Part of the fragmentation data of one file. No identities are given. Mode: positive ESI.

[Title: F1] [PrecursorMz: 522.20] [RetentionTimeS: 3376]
mass	RelativeIntensity
522.2000	999
